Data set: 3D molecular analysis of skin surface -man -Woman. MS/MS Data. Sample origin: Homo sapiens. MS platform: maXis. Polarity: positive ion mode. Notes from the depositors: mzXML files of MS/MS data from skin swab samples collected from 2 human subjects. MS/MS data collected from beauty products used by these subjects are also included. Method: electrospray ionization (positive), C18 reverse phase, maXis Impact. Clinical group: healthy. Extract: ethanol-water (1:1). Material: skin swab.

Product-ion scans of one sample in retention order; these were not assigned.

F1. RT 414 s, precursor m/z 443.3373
443.3323/9999
440.3707/3598
361.1666/1942
423.2798/1942
441.2643/1752
199.1269/1560
378.3215/1560
441.2278/1433
405.2989/1401
263.7885/1369
93.0685/1338
317.1166/1306
401.2104/1306
320.2004/1274
347.2002/1242
403.1981/1210
440.2258/1210
265.2743/1178
440.2926/1178
441.1491/1178
291.1606/1146
311.9633/1146
315.1774/1146
378.1783/1114
335.1686/1051
420.2342/1051
383.1867/1019
363.2992/987
429.3491/987
213.1058/955
289.2518/955
440.9067/955
236.2110/892
283.2448/892
373.2021/892
438.1445/892

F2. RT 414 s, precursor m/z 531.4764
531.4749/9999
160.1350/2328
399.3601/1108
529.4517/982
135.1112/940
529.3570/940
251.1245/870
260.1838/842
255.2222/828
301.2266/814
325.1805/799
283.2548/785
102.0882/729
415.2842/729
247.1225/715
291.1572/715
442.3621/715
529.8025/715
389.2028/701
393.2455/701
470.3340/687
305.2158/673
529.3267/659
322.3979/645
389.2617/631
478.8056/631
259.9207/617
335.3727/617
529.2324/617
249.8488/603
513.2861/603
103.0941/589
419.2398/589
388.2453/575
393.6719/575
451.3187/575

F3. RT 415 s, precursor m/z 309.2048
309.2022/9999
118.0774/1377
149.1439/1208
196.1109/1180
292.1564/1180
129.1067/1124
136.0845/1124
307.2352/1039
150.0665/1011
291.1945/899
307.0823/899
147.0416/871
238.7996/843
306.1205/843
258.2357/787
148.8572/731
307.1486/731
252.8843/618
267.1577/618
223.1133/393
275.1936/309

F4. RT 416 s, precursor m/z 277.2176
195.1373/9999
193.1207/7743
277.2189/7670
275.1060/6166
217.1967/4587
112.9884/4284
177.1323/4060
149.1354/3984
193.0543/3908
181.1188/3835
196.1443/3835
241.1891/3684
153.0237/3232
207.1456/3232
99.9856/3156
91.0500/3083
275.1936/3008
222.1660/2780
159.1100/2632
135.1181/2481
151.0947/2481
166.1348/2481
187.1519/2406
260.2031/2330
197.1267/1804
211.9104/376

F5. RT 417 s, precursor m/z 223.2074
223.2090/9999
205.1972/6039
113.1219/3471
150.0692/3471
195.0703/3125
140.9616/3056
200.1086/3056
135.1171/2846
206.1989/2707
167.1397/2639
185.0481/2291
199.0655/2014
181.0549/1944
160.9804/1528
144.9905/1319
137.1293/555

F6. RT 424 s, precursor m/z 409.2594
409.2584/9999
280.1685/2237
387.1668/1546
353.7654/1492
407.1845/1437
349.1836/1409
379.3460/1380
327.2708/1326
326.2799/1299
369.1648/1299
227.0938/1271
326.3051/1271
367.2286/1215
213.1292/1077
344.1699/1077
378.3336/1050
325.2725/994
407.2765/994
380.3302/939
346.3110/912
242.0462/829
311.2890/829
366.9731/829
370.1674/690
383.7412/690
347.2524/663
398.0319/635
324.1731/580
298.1917/525
407.4416/525
301.2133/387

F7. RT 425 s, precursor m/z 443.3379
443.3340/9999
441.3166/1730
441.2536/1354
95.0878/1109
86.0094/1090
441.2809/1015
297.2405/996
436.9043/996
211.0742/959
144.0907/902
163.1497/902
398.1312/883
441.0700/883
412.1958/865
407.1042/827
254.1647/808
279.1613/808
357.1951/808
423.1982/808
440.2971/808
375.2467/789
383.2268/752
441.7599/752
224.9485/733
304.1982/733
353.1443/733
309.1227/695
379.7904/695
401.3582/677
441.2599/677
255.1302/639
406.3577/639
410.0973/639
441.1034/601
441.4504/583

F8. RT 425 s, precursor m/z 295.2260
160.1308/9999
293.2450/6562
147.1093/5703
223.2176/5234
239.1075/4140
293.1713/3984
99.0783/3828
115.0563/3672
177.1262/3672
220.2097/3203
233.1865/3125
254.1552/3047
194.2010/2968
251.1152/2812
279.2298/2812
161.1299/1562
147.1697/937
139.8460/391

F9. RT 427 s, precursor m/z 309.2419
309.2399/9999
229.2149/6122
267.1626/5043
275.2634/3535
211.2101/3361
149.1343/3061
285.1740/2629
302.1675/2457
137.1343/2413
248.1845/2328
307.2209/2241
195.1340/2198
230.2267/2198
255.2192/2198
84.9641/1982
247.2260/1897
154.0744/1810
194.0152/1810
249.2171/1810
275.2104/1810
303.1817/1767
184.8368/1723
196.9425/1594
256.8625/1594
212.2005/1422
267.0734/1422
266.2122/1379
268.1739/1379
305.1952/1379
175.1505/1337
272.1221/1337
286.1733/1337
205.0771/1207
307.1524/1207

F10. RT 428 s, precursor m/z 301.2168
301.2124/9999
299.1524/3684
267.1580/3552
190.1316/3354
141.0891/3027
221.1884/2961
217.1841/2895
160.1235/2763
272.2896/2763
258.2473/2697
299.1927/2566
135.1136/2500
189.1318/2368
241.1831/2368
146.0467/2236
143.0581/2171
219.9263/2171
201.8634/2106
163.1497/1908
194.1955/1448
298.7212/1316
261.0258/1250
269.1949/1250
198.2322/395
247.0242/329

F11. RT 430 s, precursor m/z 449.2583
369.2973/9999
370.3020/2302
449.2554/1820
371.3005/332
377.8531/243
262.3165/231
359.2967/231
255.2380/223
249.8047/215
348.2764/215
417.7821/211
413.3599/203
312.3043/199
217.8296/191
347.3225/186
196.8725/182
371.2092/182
361.3897/178
431.3059/178
191.0959/174
217.1956/174
211.7684/170
308.3146/170
326.1717/170
337.6836/170
322.3120/166
446.3446/166
447.2141/166
260.2255/162
306.1518/158
369.3756/158
385.3136/158
443.2624/158
421.8354/146
173.0809/142
180.8992/142

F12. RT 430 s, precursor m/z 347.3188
151.0937/9999
234.1233/4741
303.1920/4665
263.2425/3630
267.1707/3332
345.0814/3186
327.2437/3110
127.1579/3037
133.0876/3037
285.1941/2888
285.1705/2815
286.2735/2815
208.1550/2666
345.2448/2519
151.0188/1926
307.2218/1407
110.8450/370
180.8617/370
253.9234/370

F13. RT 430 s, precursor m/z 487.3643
487.3596/9999
83.0160/356
168.1159/306
347.3203/276
151.0995/271
467.3829/266
485.7899/256
260.1613/251
485.2900/251
267.1739/246
181.1268/241
378.2130/226
417.2901/226
341.2111/220
375.2347/220
485.3233/220
177.1101/216
336.9709/216
355.2827/216
411.3028/216
348.3200/211
301.2130/206
408.0520/206
449.7936/206
400.9153/200
403.3059/200
406.1927/195
429.1304/195
458.2452/195
225.2080/190
229.2160/190
329.2485/185
374.2446/185
449.3505/185
255.0854/180
450.0680/180

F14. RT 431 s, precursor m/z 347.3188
151.0949/9999
133.0843/6786
188.1007/3454
111.1134/3029
302.1327/2968
305.1881/2910
311.9880/2910
91.9887/2788
251.2003/2788
150.1422/2727
267.1676/2666
325.1861/2666
209.1239/2605
89.0537/2546
274.1646/2546
319.2397/2485
345.0934/2424
345.2524/2424
345.1859/2363
291.2218/2303
345.0601/2303
343.2510/2181
345.1573/2121
242.2660/2060
345.2931/2060
306.1798/1999
197.2246/1758
345.2265/1333
316.7199/727

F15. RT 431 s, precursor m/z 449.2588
369.2985/9999
370.3032/3174
449.2531/1396
447.2740/528
369.3826/345
398.8938/325
273.0157/289
226.7400/284
329.4040/269
240.0037/229
447.3603/229
252.7420/223
447.3295/223
381.3044/213
299.2786/208
305.2120/208
346.3034/203
278.1831/198
358.1924/198
370.4314/198
122.9119/193
371.3073/193
446.3394/188
229.1197/183
232.7460/183
355.2342/183
383.3201/183
115.0840/178
255.2350/178
269.9496/178
298.1435/178
316.2101/178
339.8891/178
368.8358/178
372.7602/178
296.1194/173

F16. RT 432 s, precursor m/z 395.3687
395.3686/9999
377.3215/9936
323.1775/3332
213.1610/3208
195.1284/3081
210.1152/3081
313.1597/3081
336.2882/3020
379.3017/2893
393.2694/2705
378.3380/2641
393.2188/2641
185.1318/2578
215.1795/2578
285.1750/2514
286.2674/2514
393.3034/2390
123.1128/2326
158.0199/2326
183.1064/2264
207.0282/2264
302.7315/2264
106.0718/2138
117.0653/2075
380.3101/2075
203.1803/2013
243.0907/1949
241.1892/1824
376.9100/1824
360.1953/1761
380.3916/1698
355.2979/1572
337.2305/944
372.9523/377

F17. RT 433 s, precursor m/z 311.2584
164.0813/9999
257.1973/9320
168.1443/8646
132.9866/8472
137.1290/8472
309.1714/8472
223.2022/8135
150.0714/7967
136.0474/7798
194.1176/7624
261.1896/7456
204.9059/6950
252.2359/6950
268.2486/6440
98.9851/6103
221.0402/5760
309.1254/5760
225.1065/5592
304.2014/5423
267.1609/4915
286.1730/2712
162.0919/2034
309.6651/2034

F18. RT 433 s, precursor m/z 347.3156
345.2414/9999
325.9741/6263
288.7578/6143
104.9718/6022
290.2715/5541
151.0935/5180
305.3549/5180
97.0972/5060
273.0583/4819
261.2186/4699
313.1349/4578
125.1305/4458
151.1143/4338
333.2875/4338
286.1595/4217
345.1524/4097
177.0069/3977
207.0739/3977
106.9529/2289
345.0711/1445
329.1728/843

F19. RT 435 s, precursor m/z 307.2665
305.1505/9999
119.0830/8025
261.2125/7366
305.2133/6449
122.9671/5920
159.1175/5920
177.1599/5920
219.1855/5787
243.2086/5787
297.1407/5395
231.1273/4604
244.2090/4604
267.1675/4474
229.2130/4341
213.1900/4209
265.2127/4209
208.0000/3946

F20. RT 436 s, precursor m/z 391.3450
195.1245/9999
197.2303/7537
177.1078/7246
132.0016/6955
198.2294/6809
294.2355/6809
389.2777/6522
285.2918/6230
353.2864/6230
347.2227/6085
350.2629/5943
133.1405/5797
323.2599/5797
305.1743/5651
187.9425/5360
377.2542/5360
389.1010/5072
133.0831/4781
133.1635/4781
158.9972/4781
323.1955/4635
133.0280/4493
380.8499/4493
166.2017/4202
389.0735/4056
188.8987/3911
356.3004/3911
389.2502/3477
303.2859/3334
265.1546/3188
252.7927/869
359.2820/869

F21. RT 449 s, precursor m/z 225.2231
95.0839/9999
225.2234/8525
123.1161/7787
138.1330/6528
152.1510/6420
155.1508/6103
200.9877/5580
185.1101/5366
124.1218/5263
139.1125/5156
97.1095/5053
109.0995/5053
191.1813/5053
223.0985/4946
141.1623/4841
186.9560/4631
96.9423/4421
110.1004/3894
207.2057/3894
197.1016/3789
167.0596/3684
207.0568/3684
116.9727/3369
158.9594/3051
104.0014/1158

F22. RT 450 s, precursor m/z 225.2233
138.1448/9999
123.1137/9561
123.1305/9264
150.0642/8677
97.9877/8239
110.0982/7646
209.1470/7207
151.1486/7059
97.0986/6911
112.9546/6621
148.1249/6621
149.1245/6621
109.1023/6472
95.0838/6324
109.1168/6031
125.1373/5883
153.0903/5883
197.1017/5883
208.0748/5441
156.1118/3678

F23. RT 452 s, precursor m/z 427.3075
427.3020/9999
384.1920/8471
425.2854/6894
385.1977/3989
379.9801/2956
240.1485/2905
338.7488/2759
109.0960/2364
317.1484/2265
424.2752/2265
425.2473/2168
277.2046/2069
337.1572/2020
360.2253/1970
255.2190/1921
329.1619/1921
425.2186/1921
363.2725/1822
382.2219/1822
324.3280/1774
367.2893/1774
294.2898/1723
355.1927/1723
240.0499/1527
367.2244/1527
387.1989/1527
311.2922/1478
393.1744/1379
296.9417/1330
383.8305/1330
262.1909/936
386.1884/887
387.9316/837
395.8704/788
388.2335/739

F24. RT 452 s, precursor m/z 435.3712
435.3665/9999
246.0318/8983
277.1714/8983
285.2904/8118
243.1992/7102
283.1643/7102
299.1889/7102
153.1665/6810
392.2870/6810
177.1044/6524
395.3004/6524
190.1726/6378
330.3039/6378
433.2715/6232
149.1293/6086
297.1784/6086
89.0555/5943
239.1489/5943
265.1997/5943
187.1465/5651
376.2069/5651
410.2057/5651
371.2194/5508
219.2002/5362
267.2000/5362
286.2930/5362
329.2919/5362
431.3142/5362
328.9958/4926
394.1735/4783
415.7507/4783
333.2075/4637
356.1611/4637
160.9933/4491
432.3233/4491
135.1112/4059

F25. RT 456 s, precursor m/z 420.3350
171.1354/9999
172.1384/7499
196.0079/6352
359.4026/5834
393.2695/5209
118.0861/4895
403.3038/4895
125.9043/4375
95.0897/4270
359.2043/4270
283.1980/4167
417.1034/4062
171.1697/3855
269.2112/3750
276.1917/3750
360.2256/3645
323.2384/3542
101.0592/3437
177.8660/2812
143.0794/2605
307.1906/2605
339.2730/2500
335.2417/1771
343.1086/1459
322.1551/1250
392.1848/625

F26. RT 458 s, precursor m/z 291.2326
160.1371/9999
291.2311/7900
222.8790/6049
250.0853/4033
275.2635/4033
137.1316/3613
161.0568/3613
289.1652/3613
244.1100/3530
144.1028/3361
116.1135/3110
108.0779/3025
273.2135/2605
289.1305/2605
126.8980/2522
145.1607/1765
185.1321/1261
173.9202/420

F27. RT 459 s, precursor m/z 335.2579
335.2561/9999
333.2426/976
319.2021/666
112.9104/643
198.1092/631
278.1704/607
225.1399/571
281.2993/536
164.0893/524
274.2080/500
309.1302/500
325.2108/488
333.1125/488
291.1613/464
307.1982/440
97.0994/428
322.8634/428
120.0648/405
333.3500/405
331.2465/393
147.9678/369
333.1488/357
293.7684/345
331.8836/298
216.9029/262

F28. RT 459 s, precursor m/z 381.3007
381.2990/9999
379.3430/1413
325.2028/1106
270.1399/1045
379.2919/1025
360.2149/942
122.9806/901
153.0216/840
237.2342/840
320.2225/840
364.3287/840
257.7599/820
265.1582/820
282.0342/820
294.0994/820
321.1456/820
233.1140/799
315.2276/799
363.2928/799
355.3512/779
193.0299/758
317.1776/758
348.2104/758
335.3115/697
378.9608/697
313.2026/676
340.1613/676
326.2085/615
378.4463/615
360.1696/594
339.1635/553
351.2997/492
341.1715/471
377.2199/369

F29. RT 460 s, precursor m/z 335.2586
335.2554/9999
333.1398/1319
291.1986/1266
314.2037/1016
333.2379/891
253.8130/838
333.2312/838
134.9935/820
235.1940/767
293.1342/731
333.1030/695
193.2401/677
248.8123/677
325.2064/677
333.3301/660
262.7493/624
292.2252/606
294.2291/553
333.2846/553
268.2753/517
332.4095/481
295.2062/464
306.7413/446
333.1974/321
246.7478/107

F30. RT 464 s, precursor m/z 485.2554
485.2503/9999
483.3875/2384
313.7447/2307
369.1968/2307
142.9343/1885
447.2861/1885
267.2067/1846
471.3491/1846
262.8037/1769
307.1976/1731
421.2234/1731
482.8514/1731
483.2868/1692
211.1695/1615
325.2632/1615
482.2857/1615
387.8927/1538
229.2132/1500
323.2563/1423
467.8041/1423
349.2744/1384
359.2102/1346
310.0857/1307
394.1343/1269
189.1257/1230
397.0794/1115
147.0586/1077
309.2731/1077
345.1970/1077
398.2177/1077
425.4406/1077
483.3458/1038
